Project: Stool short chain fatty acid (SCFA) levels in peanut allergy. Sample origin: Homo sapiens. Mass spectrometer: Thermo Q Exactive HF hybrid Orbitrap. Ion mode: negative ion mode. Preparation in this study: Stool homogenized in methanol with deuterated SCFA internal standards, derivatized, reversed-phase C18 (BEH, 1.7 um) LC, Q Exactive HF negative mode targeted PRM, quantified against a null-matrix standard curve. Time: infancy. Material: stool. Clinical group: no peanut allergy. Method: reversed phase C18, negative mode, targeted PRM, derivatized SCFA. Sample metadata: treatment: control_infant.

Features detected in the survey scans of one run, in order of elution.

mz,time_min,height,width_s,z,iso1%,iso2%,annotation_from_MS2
225.1071,4.02,1.7e6,5,1,11,-,
213.1039,4.02,6.5e5,6,1,10,-,
245.1606,4.02,6.3e5,4,1,13,-,
239.1228,4.02,5.4e5,4,1,12,-,
162.0189,4.02,1.5e5,1,-,-,-,
233.1547,4.02,1.2e5,16,1,16,-,
244.1543,4.02,8.1e4,4,-,-,-,
170.9847,4.02,3.1e4,9,-,-,-,
215.0096,4.02,8.0e5,1,-,-,-,
197.0755,4.02,6.7e5,7,1,9,-,
194.0566,4.02,5.2e5,7,1,9,-,
222.0883,4.02,5.0e5,5,1,12,-,C10H12N3O3-
236.1040,4.02,3.6e5,5,1,13,-,
208.0724,4.02,2.5e5,6,1,11,-,
180.0409,4.03,2.2e5,7,1,8,-,
240.9108,4.04,1.2e5,4,-,-,-,
336.8592,4.04,9.9e4,3,1,17,-,
308.8641,4.04,4.7e4,3,-,-,-,
321.8724,4.04,4.5e4,4,-,-,-,
404.8464,4.04,3.7e4,2,-,-,-,
386.8416,4.04,3.0e4,3,-,-,-,
184.9154,4.05,3.7e5,4,-,-,-,
307.8563,4.05,3.5e5,4,1,5,-,
216.8535,4.05,2.6e5,3,-,-,-,
290.8540,4.05,2.3e5,3,1,13,-,
338.8592,4.05,1.4e5,3,-,-,-,
196.8847,4.05,1.1e5,4,-,-,-,
375.8437,4.05,1.0e5,4,-,-,-,
257.8567,4.05,9.9e4,5,-,-,-,
217.8653,4.05,9.1e4,24,-,-,-,
358.8416,4.05,8.3e4,3,-,-,-,
252.9035,4.05,8.0e4,6,-,-,-,
256.8466,4.05,7.3e4,3,-,-,-,
196.8942,4.05,6.1e4,4,-,-,-,
217.8537,4.05,6.1e4,2,-,-,-,
246.8865,4.05,6.0e4,4,-,-,-,
294.8308,4.05,5.5e4,3,-,-,-,
305.8609,4.05,5.0e4,4,-,-,-,
297.8273,4.05,4.9e4,4,-,-,-,
340.8547,4.05,4.5e4,3,-,-,-,
334.8808,4.05,4.3e4,9,-,-,-,
259.8560,4.05,4.2e4,4,-,-,-,
185.9156,4.05,3.9e4,4,-,-,-,
406.8469,4.05,3.9e4,4,-,-,-,
174.9257,4.05,3.3e4,4,-,-,-,
280.8251,4.05,3.1e4,2,-,-,-,
236.8778,4.05,3.0e4,4,-,-,-,
189.8702,4.05,3.0e4,13,-,-,-,
194.9053,4.05,2.9e4,3,-,-,-,
388.8007,4.05,2.8e4,6,-,-,-,
261.8511,4.06,3.5e5,4,-,-,-,
212.9105,4.06,3.0e5,5,-,-,-,
173.9255,4.06,2.6e5,4,-,-,-,
241.9136,4.06,1.5e5,4,-,-,-,
257.9087,4.06,1.3e5,5,-,-,-,
218.8536,4.06,9.9e4,4,-,-,-,
329.8387,4.06,9.8e4,4,1,12,-,
163.8966,4.06,7.8e4,4,-,-,-,
174.8865,4.06,7.6e4,6,-,-,-,
213.9184,4.06,7.5e4,4,-,-,-,
264.8594,4.06,7.3e4,4,-,-,-,
311.8337,4.06,5.5e4,5,-,-,-,
231.8847,4.06,4.8e4,4,-,-,-,
310.8646,4.06,4.7e4,3,-,-,-,
262.8513,4.06,4.6e4,5,-,-,-,
332.8470,4.06,4.6e4,4,-,-,-,
285.8532,4.06,4.5e4,19,-,-,-,
309.9013,4.06,4.5e4,3,-,-,-,
378.7788,4.06,4.0e4,4,-,-,-,
213.9107,4.06,3.9e4,4,-,-,-,
251.8222,4.06,3.9e4,4,-,-,-,
379.8210,4.06,3.4e4,4,-,-,-,
233.8561,4.06,3.2e4,3,-,-,-,
266.8548,4.06,3.1e4,4,-,-,-,
201.9057,4.06,3.0e4,6,-,-,-,
220.8490,4.06,3.0e4,4,-,-,-,
381.7870,4.06,2.8e4,4,-,-,-,
189.9311,4.07,1.9e5,9,-,-,-,
255.8611,4.07,4.3e4,14,-,-,-,
187.8730,4.07,3.9e4,15,-,-,-,
323.8729,4.07,3.7e4,6,-,-,-,
193.9262,4.07,2.9e4,8,-,-,-,
207.9308,4.08,2.6e6,25,-,-,-,
192.9284,4.08,1.3e6,11,1,3,39,
260.9164,4.08,4.4e5,13,1,5,40,
309.8566,4.08,2.3e5,8,-,-,-,
197.9019,4.08,1.9e5,24,-,-,-,
179.9356,4.08,1.7e5,20,-,-,-,
205.9355,4.08,1.7e5,25,-,-,-,
328.9040,4.08,1.3e5,19,-,-,-,
257.9137,4.08,1.3e5,31,-,-,-,
182.8994,4.08,1.0e5,10,-,-,-,
311.8521,4.08,9.8e4,6,-,-,-,
377.8441,4.08,9.7e4,8,-,-,-,
355.8622,4.08,9.4e4,7,-,-,-,
196.9214,4.08,7.8e4,10,-,-,-,
283.8561,4.08,7.5e4,21,-,-,-,
265.8900,4.08,7.2e4,17,-,-,-,
340.8597,4.08,6.4e4,6,-,-,-,
342.8552,4.08,6.1e4,5,-,-,-,
199.8990,4.08,6.0e4,19,-,-,-,
350.8586,4.08,6.0e4,18,-,-,-,
189.9206,4.08,5.9e4,5,-,-,-,
322.8870,4.08,4.7e4,11,-,-,-,
416.8470,4.08,4.2e4,11,-,-,-,
379.8396,4.08,4.0e4,7,-,-,-,
199.9209,4.08,3.6e4,19,-,-,-,
198.8848,4.08,3.1e4,11,-,-,-,
306.8594,4.08,2.9e4,9,-,-,-,
184.8946,4.08,2.9e4,12,-,-,-,
225.8971,4.09,3.1e5,43,-,-,-,
203.9364,4.09,1.5e5,11,-,-,-,
324.8589,4.09,1.0e5,13,-,-,-,
293.8850,4.09,4.5e4,37,-,-,-,
299.8280,4.09,4.0e4,7,-,-,-,
392.8466,4.09,4.0e4,14,-,-,-,
209.9350,4.09,3.9e4,23,-,-,-,
357.8576,4.09,3.9e4,8,-,-,-,
396.8914,4.09,3.5e4,22,-,-,-,
235.9260,4.10,3.3e6,57,1,2,-,
352.8539,4.10,4.5e5,21,-,-,-,
233.9307,4.10,2.4e5,54,-,-,-,
215.8682,4.10,1.4e5,23,-,-,-,
420.8415,4.10,1.3e5,24,-,-,-,
253.9551,4.10,8.7e4,31,-,-,-,
356.8308,4.10,8.7e4,20,-,-,-,
348.8593,4.10,6.3e4,10,-,-,-,
208.9313,4.10,6.2e4,21,-,-,-,
343.9062,4.10,6.2e4,25,-,-,-,
250.8875,4.10,5.8e4,13,-,-,-,
330.8994,4.10,5.0e4,17,-,-,-,
209.9186,4.10,4.7e4,11,-,-,-,
325.9013,4.10,4.2e4,27,-,-,-,
342.8250,4.10,4.0e4,24,-,-,-,
387.8342,4.10,3.7e4,6,-,-,-,
209.9265,4.10,3.5e4,33,-,-,-,
445.8316,4.10,3.4e4,10,-,-,-,
358.8199,4.10,3.2e4,17,-,-,-,
264.9095,4.10,2.9e4,10,-,-,-,
241.8825,4.10,9.3e4,41,-,-,-,
335.8912,4.10,6.8e4,45,-,-,-,
352.8722,4.10,6.4e4,24,-,-,-,
320.8645,4.10,5.1e4,8,-,-,-,
233.9467,4.10,5.0e4,40,-,-,-,
257.9191,4.10,4.5e4,11,-,-,-,
224.9212,4.10,3.8e4,24,-,-,-,
283.9134,4.10,3.7e4,41,-,-,-,
309.8702,4.10,3.6e4,26,-,-,-,
278.8534,4.10,2.8e4,9,-,-,-,
366.8699,4.11,3.5e4,10,-,-,-,
314.8508,4.11,2.9e4,16,-,-,-,
424.8186,4.11,5.0e4,17,-,-,-,
208.9342,4.12,8.3e4,21,-,-,-,
301.9184,4.12,3.4e4,37,-,-,-,
420.8598,4.12,3.2e4,14,-,-,-,
286.9083,4.12,3.2e4,27,-,-,-,
285.9087,4.13,4.7e5,50,-,-,-,
303.9137,4.13,4.4e5,67,-,-,-,
281.9501,4.13,4.2e5,63,-,-,-,
241.8919,4.13,8.9e4,35,-,-,-,
327.9741,4.13,4.3e4,67,-,-,-,
240.0625,4.13,3.5e4,5,-,-,-,
279.9548,4.13,3.3e4,36,-,-,-,
239.9029,4.13,1.5e5,35,-,-,-,
207.8364,4.13,1.4e5,37,-,-,-,
275.8798,4.13,7.7e4,36,-,-,-,
277.8769,4.13,3.1e4,33,-,-,-,
236.9293,4.14,1.5e5,54,-,-,-,
232.0033,4.14,2.0e5,5,1,7,5,
247.9237,4.14,7.8e4,22,-,-,-,
365.8834,4.14,4.9e4,63,-,-,-,
237.9301,4.14,6.0e4,52,-,-,-,
273.8274,4.14,4.3e4,28,-,-,-,
488.8290,4.15,3.8e4,22,-,-,-,
275.9187,4.15,2.7e5,33,1,5,-,
235.9440,4.15,8.3e4,40,-,-,-,
309.8797,4.16,3.6e4,35,-,-,-,
273.9185,4.16,3.4e4,38,-,-,-,
197.8075,4.16,3.2e4,32,-,-,-,
271.9213,4.16,8.7e4,45,-,-,-,
343.8673,4.16,2.9e4,43,-,-,-,
282.9498,4.17,2.8e4,31,-,-,-,
377.1219,4.18,3.2e4,5,-,-,-,
350.1109,4.19,4.3e4,8,1,21,-,
371.9011,4.19,1.8e5,67,-,-,-,
205.8393,4.19,1.4e5,37,-,-,-,
353.8962,4.19,1.4e5,68,-,-,-,
227.8942,4.19,1.0e5,42,-,-,-,
331.9327,4.19,9.0e4,56,1,15,-,
252.9163,4.19,6.0e4,49,-,-,-,
361.8725,4.19,3.5e4,38,-,-,-,
421.8838,4.19,5.3e4,67,-,-,-,
275.8243,4.19,4.1e4,22,-,-,-,
209.8334,4.22,5.0e4,32,-,-,-,
378.1423,4.26,3.4e4,6,1,18,-,
375.8781,4.30,2.9e4,33,-,-,-,
349.9377,4.34,7.2e4,68,-,-,-,
197.0427,4.43,6.1e4,66,-,-,-,
350.1472,4.44,1.4e5,4,1,17,-,
312.0840,4.47,3.3e4,15,1,14,-,
310.1047,4.47,5.1e4,4,1,15,-,
364.1266,4.48,4.7e4,4,1,17,-,
320.1001,4.50,3.3e4,8,-,-,-,
425.1318,4.51,5.1e4,5,1,22,-,
157.0110,4.51,9.1e4,67,-,-,-,
289.0239,4.52,3.0e4,3,-,-,-,
155.8732,4.72,3.2e4,150,-,-,-,
251.0785,4.73,4.2e4,4,1,13,-,
254.0974,4.73,4.0e4,4,-,-,-,
425.1319,4.74,5.0e4,4,1,16,-,
210.0516,4.76,8.8e4,4,1,9,-,
229.9876,4.80,3.0e4,4,-,-,-,
215.0095,4.98,6.5e4,4,1,12,-,
186.1129,4.99,4.2e4,3,1,10,-,
334.1159,5.09,8.1e4,3,1,15,-,
238.9314,5.11,5.4e4,64,-,-,-,
232.7638,5.15,3.5e4,4,-,-,-,
210.8836,5.15,8.8e4,59,-,-,-,
326.0632,5.17,7.0e4,3,1,12,-,
359.9695,5.17,4.7e4,7,-,-,-,
249.9637,5.17,3.4e4,75,-,-,-,
360.9775,5.18,1.0e5,5,1,15,-,
300.0587,5.18,4.6e4,4,-,-,-,
264.0761,5.19,2.0e5,4,1,13,-,
475.9887,5.19,1.1e5,4,-,-,-,
301.0524,5.19,1.0e5,4,1,15,-,
348.0563,5.19,5.7e4,4,1,12,-,
378.0688,5.19,3.6e4,4,-,-,-,
371.0061,5.19,3.1e4,4,-,-,-,
263.0786,5.19,1.5e7,4,1,12,1,
377.0716,5.19,2.6e6,4,1,15,1,
326.0744,5.19,2.7e5,4,1,13,-,
321.0373,5.19,1.7e5,4,1,15,35,
361.0463,5.19,1.3e5,4,1,13,8,
393.0369,5.19,1.3e5,4,1,13,-,
389.0250,5.19,6.0e4,4,-,-,-,
365.0038,5.19,3.9e4,4,1,20,44,
396.9538,5.19,3.2e4,5,-,-,-,
331.0662,5.19,1.4e6,4,1,13,1,
299.0553,5.19,3.4e5,4,-,-,-,
399.0536,5.19,3.4e5,4,1,13,3,
408.0012,5.19,2.8e5,4,1,14,2,
361.0558,5.19,1.0e5,4,1,15,-,
467.0410,5.19,7.0e4,4,1,17,-,
381.0146,5.19,5.4e4,4,1,9,-,
397.9724,5.19,3.5e4,4,-,-,-,
383.0282,5.19,3.4e4,4,-,-,-,
383.0376,5.19,2.8e4,4,-,-,-,
362.9752,5.20,7.2e4,5,-,-,-,
461.0244,5.20,5.4e4,4,-,-,-,
361.9673,5.20,3.3e4,7,-,-,-,
225.1070,5.22,7.6e4,35,-,-,-,
157.0110,5.25,6.5e4,18,-,-,-,
360.1052,5.27,1.0e5,5,1,14,-,
164.9467,5.27,1.2e5,15,-,-,-,
294.1098,5.31,1.2e5,3,1,13,-,
197.9627,5.31,1.1e5,14,-,-,-,
282.0733,5.31,9.2e4,3,1,12,-,
420.2733,5.33,5.6e4,3,1,21,-,
348.1679,5.35,7.1e4,4,1,19,-,
382.1062,5.37,3.9e4,4,1,15,-,
268.1132,5.37,6.5e4,4,1,13,-,
265.0944,5.39,4.7e4,4,1,12,-,
379.0873,5.39,3.1e4,4,1,17,-,
417.1532,5.44,4.3e4,4,1,22,-,
449.1429,5.49,4.4e4,3,1,38,-,
224.0674,5.49,1.3e7,3,1,10,1,C9H10N3O4-
338.0608,5.49,3.5e6,3,1,12,1,C11H11F3N3O6-
292.0553,5.49,7.9e5,3,1,12,1,
287.0635,5.49,2.3e5,4,1,11,-,
368.9902,5.49,1.8e5,3,1,10,-,
225.0646,5.49,1.3e5,3,1,9,-,
164.9467,5.49,1.3e5,10,-,-,-,
360.0428,5.49,1.2e5,3,1,13,-,
320.9584,5.49,1.1e5,5,1,9,71,
321.9663,5.49,8.9e4,4,1,12,66,
436.9778,5.49,8.4e4,3,1,13,-,
322.0446,5.49,6.4e4,3,1,13,-,
282.0264,5.49,4.9e4,3,1,14,42,
339.0579,5.49,3.5e4,3,-,-,-,
414.9959,5.49,3.1e4,4,-,-,-,
152.0456,5.49,2.9e4,4,-,-,-,
260.0445,5.50,3.5e5,3,1,12,32,
322.0353,5.50,5.3e4,3,1,17,-,
354.0258,5.50,4.9e4,4,-,-,-,
181.0441,5.54,1.0e5,9,1,10,-,
248.0290,5.55,3.0e4,8,-,-,-,
276.9322,5.55,4.0e4,5,-,-,-,
180.0408,5.56,1.3e6,9,-,-,-,
216.0178,5.57,3.1e4,7,-,-,-,
294.0346,5.57,2.8e5,7,1,11,-,
461.1795,5.59,1.0e5,3,1,21,-,
212.8816,5.60,5.5e4,8,-,-,-,
442.9908,5.60,4.2e4,4,1,14,-,
351.9880,5.60,3.1e4,4,-,-,-,
350.0396,5.60,3.1e4,4,-,-,-,
252.0625,5.60,5.0e6,4,1,11,1,C10H10N3O5-
320.0501,5.60,6.3e5,4,1,12,-,C11H11N3NaO7-
210.8837,5.60,1.1e5,11,-,-,-,
310.0214,5.60,9.9e4,4,1,13,35,
388.0378,5.60,8.9e4,4,1,17,-,
342.0321,5.60,7.7e4,4,1,14,-,
253.0602,5.60,5.6e4,4,1,11,18,
238.0832,5.60,5.3e4,5,-,-,-,
366.0555,5.60,5.0e4,4,1,15,-,
382.0208,5.60,4.2e4,4,-,-,-,
350.0302,5.60,3.7e4,4,-,-,-,
396.9852,5.60,3.6e4,4,1,16,-,
337.0405,5.61,4.5e4,4,1,13,-,
234.0520,5.61,3.8e4,4,1,13,-,
418.9674,5.61,3.0e4,4,-,-,-,
329.1370,5.64,8.5e4,3,1,18,-,
375.1425,5.64,6.7e4,2,1,16,-,
346.1158,5.67,4.6e4,3,1,17,-,
164.9467,5.68,1.1e5,5,-,-,-,
197.1256,5.71,1.2e5,2,-,-,-,
270.1258,5.71,5.1e4,3,1,15,-,
197.1226,5.71,3.3e4,2,-,-,-,
194.1063,5.72,3.9e4,3,-,-,-,
153.0518,5.73,3.9e4,2,-,-,-,
184.9153,5.73,5.0e4,14,-,-,-,
296.9722,5.73,3.1e4,4,-,-,-,
331.9698,5.73,2.8e4,4,-,-,-,
311.0690,5.74,2.4e6,7,1,12,1,
164.9467,5.74,1.2e5,47,-,-,-,
295.0528,5.74,6.4e4,6,-,-,-,
294.9744,5.74,4.8e4,6,-,-,-,
230.7661,5.74,3.3e4,6,-,-,-,
395.1592,5.74,8.6e4,5,-,-,-,
153.0519,5.74,5.3e4,4,-,-,-,
232.7638,5.74,4.2e4,20,-,-,-,
287.1078,5.74,4.0e4,5,-,-,-,
265.0943,5.74,2.8e4,3,-,-,-,
409.9860,5.75,1.5e5,6,-,-,-,
154.0692,5.75,3.2e4,5,-,-,-,
327.1391,5.75,3.0e4,5,-,-,-,
235.0494,5.75,4.4e5,6,1,10,-,
260.0716,5.75,2.9e5,7,1,10,-,
194.0077,5.75,1.4e5,4,1,10,-,
293.9668,5.75,1.4e5,8,1,10,59,
265.0635,5.75,1.3e5,6,-,-,-,
151.0503,5.75,5.0e4,5,-,-,-,
197.0752,5.76,3.1e7,6,1,9,1,
233.0524,5.76,1.3e6,6,-,-,-,
198.0725,5.76,3.4e5,6,1,10,-,
299.0011,5.76,3.8e4,6,-,-,-,
312.0663,5.76,3.3e4,6,-,-,-,
431.1360,5.76,2.8e4,4,-,-,-,
243.0813,5.76,3.2e5,6,1,10,-,
341.9984,5.76,1.2e5,6,-,-,-,
392.1407,5.76,1.0e5,4,1,19,-,
178.0250,5.76,5.9e4,5,-,-,-,
196.0608,5.77,1.3e5,5,-,-,-,
212.9788,5.77,1.0e5,60,-,-,-,
406.9671,5.77,9.5e4,6,1,13,-,
196.0633,5.77,6.7e4,6,-,-,-,
205.9354,5.77,5.8e4,18,-,-,-,
168.9886,5.77,5.6e4,71,-,-,-,
295.0434,5.77,4.5e4,5,-,-,-,
292.0342,5.77,4.4e4,6,-,-,-,
303.9954,5.77,3.4e4,5,-,-,-,
208.9342,5.77,3.0e4,104,-,-,-,
196.0691,5.77,3.2e5,6,-,-,-,
234.0558,5.77,1.2e5,6,-,-,-,
206.9723,5.77,8.7e4,82,-,-,-,
157.0110,5.77,6.4e4,16,-,-,-,
338.9795,5.78,7.2e4,6,-,-,-,
291.9558,5.78,3.4e4,6,-,-,-,
194.0567,5.78,2.3e7,6,1,8,-,
360.1315,5.78,2.5e6,3,1,19,1,
308.0501,5.78,1.7e6,7,1,10,1,C10H9F3N3O5-
230.0335,5.78,8.9e5,6,1,11,32,
428.1187,5.78,2.8e5,3,1,19,-,
195.0538,5.78,2.4e5,6,-,-,-,
152.0456,5.78,7.1e4,6,-,-,-,
396.1081,5.78,5.3e4,3,-,-,-,
361.1287,5.78,5.0e4,3,-,-,-,
496.1065,5.78,4.4e4,3,-,-,-,
418.0903,5.78,3.8e4,3,-,-,-,
423.1273,5.78,3.6e4,3,-,-,-,
257.0527,5.78,1.9e5,6,1,12,-,
240.0624,5.78,1.9e5,6,1,12,-,
262.0446,5.78,8.8e4,6,-,-,-,
389.1219,5.78,3.8e4,5,1,26,-,
206.0564,5.79,4.9e4,3,-,-,-,
398.0818,5.79,3.9e4,3,-,-,-,
330.0944,5.79,1.3e5,3,-,-,-,
290.9479,5.79,8.9e4,8,-,-,-,
197.0273,5.80,1.4e5,4,-,-,-,
284.0889,5.80,5.9e4,4,1,31,-,
196.0571,5.80,2.8e4,5,-,-,-,
157.0109,5.81,5.8e4,3,-,-,-,
454.2577,5.81,5.8e4,2,-,-,-,
292.9457,5.82,5.2e4,9,-,-,-,
205.9355,5.82,4.6e4,134,-,-,-,
157.0110,5.85,5.9e4,69,-,-,-,
164.9562,5.89,1.3e5,132,-,-,-,
360.1317,6.04,6.3e5,3,1,18,2,
428.1190,6.04,5.5e4,3,1,23,-,
474.1246,6.04,3.3e4,2,1,17,-,
